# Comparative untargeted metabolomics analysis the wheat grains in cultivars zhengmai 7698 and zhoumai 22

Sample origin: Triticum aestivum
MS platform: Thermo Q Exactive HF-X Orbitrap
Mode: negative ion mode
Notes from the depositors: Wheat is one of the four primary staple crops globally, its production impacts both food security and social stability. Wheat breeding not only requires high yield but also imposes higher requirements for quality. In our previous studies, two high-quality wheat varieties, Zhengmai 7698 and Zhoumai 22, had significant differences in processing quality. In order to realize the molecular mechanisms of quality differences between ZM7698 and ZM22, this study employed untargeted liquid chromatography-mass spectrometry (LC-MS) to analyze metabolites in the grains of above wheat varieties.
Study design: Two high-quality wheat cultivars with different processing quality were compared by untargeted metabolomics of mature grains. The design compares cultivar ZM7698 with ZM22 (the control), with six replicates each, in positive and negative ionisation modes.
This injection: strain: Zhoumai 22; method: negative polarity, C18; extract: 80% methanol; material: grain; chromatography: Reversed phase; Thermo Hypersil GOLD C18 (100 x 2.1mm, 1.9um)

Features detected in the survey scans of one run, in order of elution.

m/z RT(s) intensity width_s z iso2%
371.197 432 1.8e6 4 - -
282.981 432 1.6e6 5 - -
413.255 432 1.4e6 5 - -
721.164 432 1.4e6 4 - -
287.223 433 1.8e6 6 - -
185.078 433 1.4e6 4 - -
277.145 434 2.5e6 5 - -
407.280 435 2.9e6 4 1 -
365.270 436 5.5e6 5 1 -
596.321 436 2.7e6 5 1 -
580.326 437 3.2e6 7 1 -
449.231 437 2.1e6 7 1 -
397.260 437 1.4e6 5 - -
247.170 438 3.0e6 5 1 -
201.113 438 2.9e6 4 - -
355.119 438 1.8e6 4 - -
289.181 439 1.3e6 10 - -
487.307 440 2.3e6 17 - -
164.927 440 1.3e6 88 - -
160.976 441 7.0e6 64 - -
271.192 441 4.5e6 4 1 12
293.173 441 2.8e6 4 1 -
175.959 441 1.6e6 84 - -
356.244 441 1.4e6 5 - -
347.259 442 1.4e6 5 - -
215.165 442 8.9e6 4 1 -
283.153 442 5.0e6 4 1 -
447.312 443 1.6e6 4 1 -
389.281 444 2.0e6 5 1 -
267.197 445 3.6e6 5 1 -
341.270 445 1.6e6 4 - -
315.254 445 7.1e6 4 1 -
383.242 445 1.9e6 4 1 -
381.265 446 1.4e6 4 - -
309.207 447 4.1e6 8 - -
257.212 447 1.4e6 5 - -
468.971 447 4.6e6 4 - -
512.960 447 2.1e6 4 - -
377.194 448 1.6e6 7 - -
475.270 449 3.1e6 4 1 -
431.265 449 1.8e6 4 1 -
643.173 450 4.1e6 5 1 -
415.270 450 3.8e6 5 1 16
597.167 450 3.2e6 7 1 -
665.155 450 2.9e6 6 1 -
733.143 450 2.3e6 6 1 -
373.045 450 2.1e6 4 1 22
569.168 450 1.4e6 5 - -
801.130 450 1.4e6 5 1 -
553.205 450 1.4e6 4 - -
347.223 451 5.4e6 4 1 -
337.200 451 2.6e6 4 1 -
359.184 451 1.4e6 6 1 -
429.187 453 5.6e6 6 1 -
497.175 453 3.8e6 6 1 -
275.202 454 6.5e6 8 1 -
565.162 454 3.0e6 5 1 -
235.170 454 2.4e6 4 1 -
304.914 454 1.8e6 129 - -
633.150 454 1.5e6 6 1 -
556.326 455 6.5e6 5 1 6
306.208 455 1.5e6 4 - -
363.216 455 3.4e6 4 1 -
496.305 455 3.0e6 5 1 -
256.192 458 2.3e6 4 - -
243.197 459 4.0e6 4 1 -
337.200 459 2.8e6 8 1 -
295.192 459 2.2e6 6 1 -
362.292 459 1.4e6 4 - -
311.184 459 1.4e6 4 - -
383.242 460 3.6e6 5 1 -
215.165 460 1.5e6 4 - -
358.260 461 1.9e6 7 1 -
399.218 461 1.7e6 4 1 -
199.133 461 1.5e6 4 - -
285.207 462 3.5e6 5 1 -
307.189 462 2.2e6 4 1 -
165.040 463 8.4e6 5 1 6
149.009 463 3.8e6 5 - -
429.187 468 2.8e6 4 1 -
497.175 468 2.0e6 4 1 -
565.162 468 1.5e6 5 1 -
397.139 469 3.5e6 7 1 -
391.270 469 1.8e6 4 1 -
339.215 470 9.1e6 7 1 -
407.203 470 2.0e6 7 1 -
475.191 470 1.4e6 7 1 -
287.223 470 1.3e6 5 - -
295.192 471 5.2e6 4 1 -
315.194 471 3.9e6 9 1 -
317.173 471 2.3e6 4 1 -
363.254 471 1.7e6 6 - -
315.158 471 1.4e6 5 - -
379.210 471 9.7e6 4 1 -
381.265 471 9.0e6 8 1 4
311.223 471 6.6e6 5 1 -
447.198 471 2.7e6 4 1 -
515.185 471 1.6e6 4 1 -
518.967 472 2.6e6 6 - -
317.210 473 4.6e6 5 1 -
475.343 473 2.4e6 12 1 -
195.138 473 2.2e6 5 - -
839.128 473 1.7e6 5 1 -
562.957 473 1.5e6 5 - -
567.178 473 7.6e6 5 1 6
613.445 473 5.4e6 3 1 -
635.166 473 4.5e6 5 1 -
379.180 473 4.1e6 5 1 -
771.140 473 2.2e6 5 1 -
681.432 473 2.1e6 3 1 -
425.186 473 1.9e6 6 - -
629.148 473 1.9e6 5 - -
561.161 473 1.6e6 5 - -
703.153 474 3.1e6 5 1 -
353.186 474 2.6e6 5 1 37
493.174 474 1.9e6 5 - -
171.102 474 1.3e6 5 - -
431.244 474 4.2e6 4 1 -
499.231 474 1.7e6 5 - -
857.519 474 1.4e6 24 1 -
583.365 475 8.2e6 3 1 -
297.153 475 8.0e6 8 1 -
651.353 475 3.4e6 4 1 -
719.340 475 2.2e6 4 1 -
787.327 475 2.1e6 3 - -
833.520 475 2.1e6 80 1 -
299.222 475 1.9e6 5 - -
399.217 475 1.9e6 4 - -
276.160 475 1.8e6 4 - -
855.315 475 1.3e6 4 - -
272.231 475 5.5e6 5 - -
757.248 475 2.6e6 4 1 -
199.133 475 2.3e6 4 - -
714.553 475 2.3e6 30 - -
581.349 475 2.0e6 4 - -
1024.725 475 1.8e6 4 1 -
559.365 475 1.6e6 3 - -
403.247 475 1.5e6 4 - -
877.035 475 1.4e6 5 - -
121.028 476 7.5e6 5 - -
849.514 476 5.9e6 21 1 -
463.093 476 5.3e6 5 1 -
621.273 476 5.0e6 3 1 13
323.107 476 4.8e6 5 1 40
689.260 476 4.7e6 4 1 -
802.561 476 3.5e6 92 1 -
221.719 476 2.1e6 6 - -
264.925 476 2.0e6 3 - -
377.162 476 1.8e6 4 - -
825.235 476 1.6e6 4 1 -
605.085 477 9.4e6 5 1 -
741.061 477 3.9e6 5 1 -
804.482 477 3.3e6 34 1 -
531.081 477 3.2e6 5 1 -
319.227 477 2.7e6 5 - -
265.374 477 2.4e6 5 - -
673.073 477 5.5e6 6 1 -
115.920 477 3.6e6 46 - -
599.069 477 3.4e6 5 1 -
667.057 477 1.8e6 6 - -
809.049 478 2.3e6 6 1 -
343.228 478 2.0e6 7 - -
121.028 478 7.8e6 46 1 -
115.920 479 3.3e6 21 - -
619.422 479 3.2e6 17 1 -
415.129 479 1.4e6 6 - -
283.228 480 1.6e6 13 - -
483.312 481 6.8e6 5 1 -
337.200 481 2.8e6 4 - -
505.294 481 2.0e6 5 1 -
378.919 481 9.9e6 151 - -
310.931 481 9.0e6 153 - -
446.906 481 6.9e6 142 - -
721.366 482 7.0e6 5 1 10
675.360 482 5.4e6 5 1 13
391.286 483 5.2e6 4 1 -
789.354 483 1.6e6 5 1 -
459.274 484 1.8e6 5 1 -
257.212 485 1.4e6 4 - -
500.234 486 6.7e6 4 1 -
439.285 487 4.1e6 4 1 -
401.192 487 2.0e6 4 1 -
469.179 487 1.5e6 5 - -
417.228 488 1.7e6 9 1 -
220.147 489 2.0e6 4 - -
475.190 490 2.8e6 5 1 -
146.997 490 2.5e6 165 - -
353.231 490 2.3e6 11 - -
543.178 490 2.3e6 5 1 -
285.244 490 7.7e6 11 1 -
407.203 490 5.0e6 5 1 -
747.412 491 1.9e6 6 1 -
431.244 491 7.6e6 5 1 -
399.218 491 4.6e6 5 - -
499.232 491 3.1e6 5 - -
421.333 491 2.6e6 20 1 -
521.213 491 1.5e6 5 1 -
269.212 492 6.5e6 5 1 -
337.200 492 2.2e6 4 1 -
225.007 492 1.4e6 6 - -
